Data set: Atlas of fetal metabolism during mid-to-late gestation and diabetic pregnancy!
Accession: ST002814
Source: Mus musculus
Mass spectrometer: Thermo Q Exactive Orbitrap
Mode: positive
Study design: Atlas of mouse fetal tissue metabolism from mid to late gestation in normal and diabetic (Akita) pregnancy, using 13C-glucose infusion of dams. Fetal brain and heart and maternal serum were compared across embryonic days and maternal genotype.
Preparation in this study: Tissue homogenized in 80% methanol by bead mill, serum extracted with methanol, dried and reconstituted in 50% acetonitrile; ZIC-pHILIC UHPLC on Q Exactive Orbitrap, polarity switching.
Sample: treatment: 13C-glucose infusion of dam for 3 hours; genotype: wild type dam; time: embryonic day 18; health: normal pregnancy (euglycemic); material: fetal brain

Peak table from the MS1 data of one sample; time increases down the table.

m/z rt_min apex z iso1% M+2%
117.040 6.00 1.4e5 - - -
158.092 6.00 8.3e4 - - -
119.049 6.00 7.7e4 - - -
154.026 6.00 6.5e4 - - -
190.143 6.00 4.1e4 - - -
498.279 6.00 3.7e4 - - -
209.068 6.00 3.4e4 - - -
180.069 6.00 3.0e4 - - -
183.078 6.00 2.0e4 - - -
211.105 6.00 1.8e4 - - -
325.143 6.00 1.7e4 - - -
224.128 6.00 1.3e4 - - -
115.050 6.06 1.8e5 - - -
297.144 6.06 1.3e5 - - -
204.063 6.06 1.3e5 - - -
219.133 6.06 1.2e5 1 18 -
226.045 6.06 1.1e5 - - -
286.175 6.06 1.1e5 1 20 -
147.044 6.06 1.1e5 - - -
71.069 6.06 9.3e4 - - -
123.044 6.06 8.1e4 - - -
220.037 6.06 6.6e4 - - -
284.098 6.06 6.6e4 - - -
330.168 6.06 4.2e4 - - -
279.100 6.06 3.0e4 - - -
306.080 6.06 2.6e4 - - -
169.133 6.06 2.0e4 - - -
350.101 6.11 1.7e5 1 18 -
117.076 6.11 1.5e5 - - -
116.089 6.11 1.5e5 - - -
254.123 6.11 1.2e5 - - -
313.151 6.11 6.4e4 - - -
157.097 6.11 5.7e4 - - -
371.112 6.11 4.8e4 - - -
218.102 6.11 4.4e4 - - -
170.117 6.11 2.5e4 - - -
452.320 6.11 1.4e4 - - -
160.125 6.16 1.5e5 - - -
117.061 6.16 7.0e4 - - -
122.096 6.16 6.8e4 - - -
